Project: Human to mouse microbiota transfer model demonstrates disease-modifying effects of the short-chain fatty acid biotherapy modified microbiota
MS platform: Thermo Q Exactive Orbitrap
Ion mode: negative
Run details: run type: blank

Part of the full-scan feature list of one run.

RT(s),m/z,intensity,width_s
1632,115.0398,2.3e5,33
1632,94.9854,1.9e5,9
1632,250.9473,1.7e5,14
1632,124.0401,1.6e5,27
1633,121.0405,3.2e5,15
1633,105.0455,1.5e5,14
1634,109.0404,1.2e6,15
1634,136.0513,7.4e5,16
1634,122.0358,6.2e5,16
1634,92.0252,4.5e5,14
1634,148.0513,4.5e5,15
1634,97.0405,3.7e5,17
1634,134.0357,3.6e5,14
1634,91.0300,3.4e5,15
1634,124.0513,3.1e5,13
1634,110.0357,2.8e5,18
1634,145.0515,2.6e5,17
1634,127.0511,2.6e5,13
1634,111.0561,2.6e5,18
1634,123.0562,2.4e5,16
1634,149.0466,1.8e5,14
1634,118.0409,1.6e5,19
1634,139.0510,1.6e5,16
1634,138.0670,1.6e5,19
1635,120.0564,2.5e5,16
1635,131.0355,2.1e5,21
1635,103.0146,1.6e5,18
1637,533.2522,4.4e5,28
1637,150.0670,3.0e5,17
1637,137.0240,2.9e5,18
1637,161.0457,2.7e5,19
1637,175.0622,2.3e5,16
1637,130.0408,2.2e5,14
1637,89.0243,1.7e5,307
1637,132.8675,3.0e5,5
1637,134.8651,2.4e5,11
1637,178.8150,1.8e5,6
1637,123.9461,1.8e5,5
1637,230.1546,1.8e5,15
1639,106.0408,2.0e6,17
1639,163.0622,3.0e5,16
1639,172.9696,2.3e5,23
1639,532.2572,1.6e5,25
1640,94.9925,4.3e5,13
1640,132.0564,2.9e5,16
1640,107.0360,2.7e5,15
1640,253.0096,2.5e5,19
1640,224.3401,2.2e5,15
1640,269.2119,1.6e5,16
1640,171.0670,1.5e5,13
1641,166.0540,6.6e6,35
1641,199.1699,1.9e6,19
1641,138.0194,2.8e5,56
1642,307.0037,5.5e5,14
1642,250.0362,2.2e5,35
1642,267.0251,2.0e5,21
1642,159.9757,1.9e5,26
1643,204.3331,1.0e6,17
1643,169.8337,3.1e5,10
1643,126.9048,1.8e5,22
1643,129.0918,1.8e5,37
1643,371.2179,1.7e5,47
1643,91.0218,1.6e5,11
1643,534.2553,1.6e5,25
1644,531.2543,4.3e5,27
1644,293.1944,2.3e5,21
1644,207.1499,1.9e5,24
1644,204.9992,1.8e5,14
1645,167.0575,3.7e5,26
1645,185.1054,2.1e5,29
1645,167.8363,2.1e5,12
1645,171.8311,1.6e5,11
1645,226.1811,1.5e5,24
1645,253.1440,1.5e5,26
1646,230.9854,1.5e5,20
1647,235.1699,1.0e6,22
1647,220.1464,5.8e5,34
1647,713.4720,3.8e5,31
1647,276.1964,3.5e5,20
1647,261.1370,3.2e5,21
1647,206.0463,2.8e5,42
1647,512.3440,2.7e5,16
1647,207.1388,2.1e5,16
1647,492.8704,1.7e5,17
1647,129.0555,1.6e5,45
1647,382.2056,1.5e5,17
1648,221.1543,2.0e6,30
1648,288.1559,5.1e5,28
1648,274.1811,2.3e5,12
1648,157.0867,1.9e5,54
1649,451.3279,1.5e7,33
1649,513.3281,9.5e6,30
1649,283.2637,7.6e6,33
1649,235.1209,2.0e6,23
1649,168.0498,3.1e5,33
1649,159.0844,2.7e5,18
1649,269.2481,2.4e5,29
1649,286.1768,1.6e5,17
1649,206.1629,1.5e5,22
1649,225.1604,1.0e7,29
1649,381.2024,5.1e5,28
1649,495.3222,3.8e5,28
1649,91.0218,2.7e5,21
1649,490.8732,2.1e5,20
1649,220.1343,2.1e5,14
1650,487.3046,3.1e6,29
1650,292.1913,9.5e5,25
1650,473.3099,5.9e5,41
1650,222.1580,3.3e5,27
1650,154.0871,2.4e5,26
1650,160.0765,2.1e5,21
1650,325.1838,1.6e5,32
1651,237.1238,7.3e5,40
1651,233.1542,4.0e5,30
1651,133.0656,2.2e5,19
1651,172.9873,2.1e5,13
1651,353.2001,1.7e5,23
1652,739.4962,6.4e6,81
1652,677.4950,5.2e6,40
1652,283.9754,1.9e5,17
1652,188.9809,1.8e5,10
1652,311.1682,1.7e5,34
1652,263.1288,1.6e5,30
1653,205.1593,1.1e6,21
1653,162.3286,5.1e5,21
1653,94.9927,3.9e5,7
1653,246.1494,2.8e5,25
1653,285.2701,2.2e5,27
1654,255.2325,1.9e7,41
1654,265.1473,5.9e5,75
1654,167.0346,2.2e5,15
1654,271.2275,2.0e5,31
1654,213.0554,1.5e5,32
1654,227.1662,1.5e5,18
1655,236.1259,3.0e5,33
1655,309.1732,2.4e5,32
1655,297.2431,2.4e5,29
1655,239.0670,1.8e5,29
1655,253.2169,1.7e5,18
1655,717.4813,1.5e5,25
1656,227.2012,8.6e6,34
1656,250.1443,5.3e5,34
1656,490.3054,3.2e5,28
1656,568.9566,2.0e5,19
1656,198.0592,1.9e5,16
1657,96.9598,3.4e5,43
1657,299.2588,2.6e5,26
1658,243.9967,1.7e5,17
1658,145.1231,1.6e5,32
1659,679.5013,5.4e5,83
1659,94.9927,2.7e5,19
1660,228.2045,1.4e6,32
1660,761.4764,4.0e5,86
1660,103.0398,3.0e5,78
1664,257.2389,3.9e5,34
1672,248.9727,2.0e5,19
1673,90.9711,2.4e5,11
1686,90.9711,2.5e5,45
1695,537.2865,5.4e5,66
1697,535.2877,1.4e6,66
1697,127.8971,2.1e5,58
1697,212.8344,2.1e5,34
1702,741.4986,1.0e6,47
1702,699.4768,3.2e5,41
1703,538.2896,1.6e5,45
1708,742.5005,2.3e5,45
1709,740.4973,3.2e6,89
1709,715.4708,1.5e5,44
1710,514.3242,1.2e7,88
1710,106.0408,7.4e5,4
1710,762.4781,2.1e5,42
1712,214.8323,2.2e5,19
1717,114.9360,1.5e6,109
1717,204.3332,7.5e5,15
1717,253.0097,2.0e5,14
1718,116.9342,6.9e5,105
1718,307.0036,2.7e5,14
1719,150.0016,1.3e6,21
1719,98.9666,1.5e5,76
1727,106.0408,1.4e6,8
1727,109.0404,2.9e5,11
1727,107.0360,2.3e5,8
1727,145.0514,1.8e5,7
1727,136.0514,1.5e5,8
1743,167.9314,3.4e5,55
1744,146.9657,1.7e6,82
1774,107.0360,1.6e5,9
1775,101.9806,2.3e5,190
1804,106.0408,9.6e5,10
1804,107.0361,1.5e5,9
1825,106.0408,2.9e6,4
1825,109.0405,5.6e5,4
1825,107.0360,3.6e5,4
1825,136.0513,2.9e5,4
1825,145.0516,2.8e5,4
1825,91.0300,2.8e5,4
1825,132.0565,2.7e5,4
1825,92.0252,2.5e5,4
1825,163.0622,2.4e5,4
1825,148.0514,2.1e5,4
1825,130.0408,1.8e5,4
1825,111.0562,1.8e5,4
1825,120.0565,1.7e5,4
1825,123.0562,1.6e5,4
1825,131.0355,1.5e5,4
1865,90.9711,1.5e5,22
1893,90.9711,1.6e5,43
1915,106.0408,1.0e6,4
1915,107.0360,1.8e5,4
